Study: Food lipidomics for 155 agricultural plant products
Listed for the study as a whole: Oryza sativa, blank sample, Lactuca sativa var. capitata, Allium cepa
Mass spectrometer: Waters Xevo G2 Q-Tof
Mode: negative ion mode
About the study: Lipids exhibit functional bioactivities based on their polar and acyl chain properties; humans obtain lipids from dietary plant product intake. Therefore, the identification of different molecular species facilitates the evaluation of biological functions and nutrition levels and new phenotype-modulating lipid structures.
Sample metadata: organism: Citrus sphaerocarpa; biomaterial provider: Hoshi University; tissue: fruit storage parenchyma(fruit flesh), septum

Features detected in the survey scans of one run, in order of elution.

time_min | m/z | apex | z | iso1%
10.26 | 201.9627 | 1.2e2 | - | -
10.27 | 320.7188 | 3.9e2 | - | -
10.27 | 110.0339 | 2.8e2 | - | -
10.27 | 669.4539 | 3.6e2 | - | -
10.28 | 146.9583 | 2.1e2 | - | -
10.28 | 107.0237 | 1.8e2 | - | -
10.28 | 221.8428 | 1.5e2 | - | -
10.28 | 197.8051 | 1.2e2 | - | -
10.28 | 144.8811 | 2.9e2 | - | -
10.28 | 758.4584 | 2.8e2 | - | -
10.28 | 159.9761 | 1.7e2 | - | -
10.28 | 111.0044 | 2.2e2 | - | -
10.29 | 159.0603 | 3.1e2 | - | -
10.29 | 299.1967 | 2.7e2 | - | -
10.30 | 134.8941 | 1.2e2 | - | -
10.30 | 320.7125 | 4.7e2 | - | -
10.30 | 122.0376 | 1.5e2 | - | -
10.30 | 300.2080 | 1.3e2 | - | -
10.31 | 109.0426 | 4.5e2 | - | -
10.31 | 697.4863 | 3.4e2 | - | -
10.32 | 182.8431 | 1.3e2 | - | -
10.33 | 231.9339 | 1.7e2 | - | -
10.34 | 142.8853 | 5.9e2 | - | -
10.34 | 134.0333 | 3.0e2 | - | -
10.35 | 144.8828 | 5.4e2 | - | -
10.36 | 109.0390 | 5.8e2 | - | -
10.36 | 319.2330 | 1.9e2 | - | -
10.36 | 187.9374 | 1.8e2 | - | -
10.36 | 142.8794 | 1.4e2 | - | -
10.36 | 157.9331 | 1.0e2 | - | -
10.37 | 324.7139 | 1.7e2 | - | -
10.38 | 133.0159 | 3.5e2 | - | -
10.38 | 112.9973 | 2.4e2 | - | -
10.39 | 138.0187 | 2.2e2 | - | -
10.39 | 299.1981 | 4.5e2 | - | -
10.39 | 758.4417 | 1.5e2 | - | -
10.40 | 142.8847 | 4.8e2 | - | -
10.40 | 322.7158 | 4.7e2 | - | -
10.40 | 109.0415 | 5.8e2 | - | -
10.40 | 318.7172 | 2.0e2 | - | -
10.41 | 694.4619 | 1.9e2 | - | -
10.42 | 255.8173 | 3.1e2 | - | -
10.42 | 106.0405 | 1.7e2 | - | -
10.43 | 144.8793 | 3.7e2 | - | -
10.44 | 299.2018 | 5.8e2 | - | -
10.44 | 693.4577 | 2.0e2 | - | -
10.44 | 121.0454 | 1.5e2 | - | -
10.44 | 322.7182 | 4.3e2 | - | -
10.45 | 324.7171 | 3.1e2 | - | -
10.46 | 142.8803 | 1.8e2 | - | -
10.46 | 219.8429 | 1.3e2 | - | -
10.46 | 133.0123 | 3.0e2 | - | -
10.47 | 124.0502 | 1.6e2 | - | -
10.47 | 673.4905 | 1.9e2 | - | -
10.47 | 115.0015 | 1.5e2 | - | -
10.47 | 123.0556 | 1.3e2 | - | -
10.48 | 696.4786 | 1.5e2 | - | -
10.48 | 109.0448 | 2.5e2 | - | -
10.48 | 672.4642 | 2.4e2 | - | -
10.48 | 146.8796 | 1.7e2 | - | -
10.48 | 319.2240 | 1.1e2 | - | -
10.50 | 133.0168 | 3.6e2 | - | -
10.50 | 139.0063 | 2.1e2 | - | -
10.50 | 139.0525 | 2.2e2 | - | -
10.50 | 201.9571 | 2.0e2 | - | -
10.50 | 110.0427 | 1.5e2 | - | -
10.51 | 136.0509 | 1.5e2 | - | -
10.51 | 297.9713 | 1.1e2 | - | -
10.52 | 320.7167 | 4.9e2 | - | -
10.52 | 106.0407 | 1.6e2 | - | -
10.52 | 485.2749 | 1.5e2 | - | -
10.52 | 109.0409 | 5.9e2 | - | -
10.53 | 696.4583 | 2.5e2 | - | -
10.53 | 182.8390 | 1.1e2 | - | -
10.54 | 136.0545 | 2.4e2 | - | -
10.54 | 124.0508 | 1.3e2 | - | -
10.54 | 187.9420 | 1.4e2 | - | -
10.55 | 322.7130 | 4.3e2 | - | -
10.55 | 693.4478 | 2.4e2 | - | -
10.55 | 697.4926 | 1.5e2 | - | -
10.55 | 136.0493 | 1.6e2 | - | -
10.55 | 167.8805 | 1.0e2 | - | -
10.56 | 756.4417 | 3.9e2 | - | -
10.56 | 159.9753 | 3.1e2 | - | -
10.56 | 324.7123 | 2.1e2 | - | -
10.56 | 162.8945 | 1.3e2 | - | -
10.57 | 299.2004 | 5.5e2 | - | -
10.57 | 111.0082 | 3.6e2 | - | -
10.57 | 142.8782 | 2.7e2 | - | -
10.57 | 146.9666 | 2.7e2 | - | -
10.57 | 758.4658 | 2.3e2 | - | -
10.57 | 123.0561 | 1.8e2 | - | -
10.58 | 201.9646 | 2.2e2 | - | -
10.59 | 134.0342 | 3.3e2 | - | -
10.59 | 324.7059 | 3.2e2 | - | -
10.59 | 116.9285 | 1.6e2 | - | -
10.59 | 697.4794 | 2.7e2 | - | -
10.59 | 195.8097 | 1.7e2 | - | -
10.60 | 101.9350 | 1.7e2 | - | -
10.60 | 320.7190 | 4.0e2 | - | -
10.60 | 139.0052 | 1.4e2 | - | -
10.61 | 134.8930 | 1.7e2 | - | -
10.61 | 693.4600 | 1.5e2 | - | -
10.61 | 299.2048 | 5.2e2 | - | -
10.61 | 144.9236 | 1.3e2 | - | -
10.62 | 322.7138 | 4.1e2 | - | -
10.62 | 142.8820 | 3.0e2 | - | -
10.62 | 288.7489 | 2.9e2 | - | -
10.62 | 136.0491 | 1.1e2 | - | -
10.63 | 696.4666 | 2.5e2 | - | -
10.64 | 134.0328 | 2.1e2 | - | -
10.65 | 127.0504 | 1.6e2 | - | -
10.65 | 146.8830 | 1.5e2 | - | -
10.65 | 133.0150 | 2.8e2 | - | -
10.65 | 124.0505 | 1.0e2 | - | -
10.66 | 109.0402 | 6.0e2 | - | -
10.66 | 187.9421 | 3.5e2 | - | -
10.66 | 142.8870 | 2.7e2 | - | -
10.66 | 134.8946 | 1.9e2 | - | -
10.66 | 197.8077 | 1.4e2 | - | -
10.66 | 122.0358 | 1.2e2 | - | -
10.66 | 219.8451 | 1.4e2 | - | -
10.67 | 148.0500 | 1.1e2 | - | -
10.67 | 231.9282 | 2.6e2 | - | -
10.67 | 756.4489 | 2.2e2 | - | -
10.68 | 114.9996 | 1.4e2 | - | -
10.68 | 288.7525 | 1.3e2 | - | -
10.68 | 137.0070 | 1.8e2 | - | -
10.68 | 162.8948 | 1.7e2 | - | -
10.69 | 377.2634 | 2.1e2 | - | -
10.70 | 669.4542 | 1.9e2 | - | -
10.70 | 123.0552 | 2.6e2 | - | -
10.70 | 159.9728 | 1.6e2 | - | -
10.71 | 322.7138 | 3.5e2 | - | -
10.71 | 106.0409 | 1.6e2 | - | -
10.72 | 320.7182 | 3.0e2 | - | -
10.73 | 146.9635 | 3.4e2 | - | -
10.73 | 144.8793 | 2.4e2 | - | -
10.74 | 758.4604 | 2.3e2 | - | -
10.75 | 672.4690 | 3.1e2 | - | -
10.75 | 320.7125 | 4.4e2 | - | -
10.75 | 669.4497 | 2.1e2 | - | -
10.75 | 115.0023 | 1.5e2 | - | -
10.75 | 219.8495 | 1.1e2 | - | -
10.76 | 324.7131 | 2.4e2 | - | -
10.76 | 182.8362 | 1.4e2 | - | -
10.76 | 142.8825 | 2.2e2 | - | -
10.76 | 144.8824 | 4.8e2 | - | -
10.77 | 322.7173 | 3.6e2 | - | -
10.77 | 107.0231 | 2.8e2 | - | -
10.77 | 182.8558 | 1.2e2 | - | -
10.77 | 111.0124 | 5.1e2 | - | -
10.77 | 134.0353 | 1.9e2 | - | -
10.77 | 137.0323 | 1.8e2 | - | -
10.78 | 111.0080 | 4.8e2 | - | -
10.78 | 102.9364 | 2.1e2 | - | -
10.78 | 162.8919 | 1.4e2 | - | -
10.78 | 756.4443 | 1.0e2 | - | -
10.79 | 669.4474 | 2.9e2 | - | -
10.79 | 141.9357 | 2.3e2 | - | -
10.80 | 142.8794 | 2.2e2 | - | -
10.80 | 119.9482 | 1.5e2 | - | -
10.81 | 123.0566 | 2.2e2 | - | -
10.81 | 134.8970 | 1.1e2 | - | -
10.81 | 119.0239 | 1.1e2 | - | -
10.82 | 286.7574 | 2.8e2 | - | -
10.82 | 758.4535 | 1.4e2 | - | -
10.82 | 699.4920 | 1.3e2 | - | -
10.83 | 110.0351 | 1.1e2 | - | -
10.83 | 320.7149 | 4.3e2 | - | -
10.83 | 146.9688 | 2.8e2 | - | -
10.83 | 485.2804 | 1.7e2 | - | -
10.83 | 148.0513 | 1.6e2 | - | -
10.84 | 299.2007 | 5.5e2 | - | -
10.84 | 699.5017 | 1.3e2 | - | -
10.85 | 322.7140 | 4.0e2 | - | -
10.86 | 696.4715 | 2.9e2 | - | -
10.86 | 124.0519 | 1.9e2 | - | -
10.86 | 231.9262 | 1.4e2 | - | -
10.86 | 159.9738 | 1.4e2 | - | -
10.86 | 695.4539 | 3.9e2 | - | -
10.86 | 756.4371 | 3.3e2 | - | -
10.86 | 130.0427 | 1.4e2 | - | -
10.87 | 142.8806 | 2.5e2 | - | -
10.87 | 187.9421 | 2.4e2 | - | -
10.88 | 324.7136 | 2.7e2 | - | -
10.88 | 111.0058 | 4.0e2 | - | -
10.88 | 159.9804 | 1.8e2 | - | -
10.89 | 695.4759 | 5.0e2 | - | -
10.90 | 146.9624 | 3.2e2 | - | -
10.90 | 121.0401 | 1.4e2 | - | -
10.90 | 133.0132 | 3.9e2 | - | -
10.91 | 693.4558 | 1.5e2 | - | -
10.91 | 257.8214 | 1.3e2 | - | -
10.91 | 146.9668 | 4.6e2 | - | -
10.92 | 672.4635 | 4.1e2 | - | -
10.92 | 243.9529 | 1.4e2 | - | -
10.93 | 697.4897 | 2.3e2 | - | -
10.93 | 672.4742 | 3.9e2 | - | -
10.93 | 101.9339 | 1.8e2 | - | -
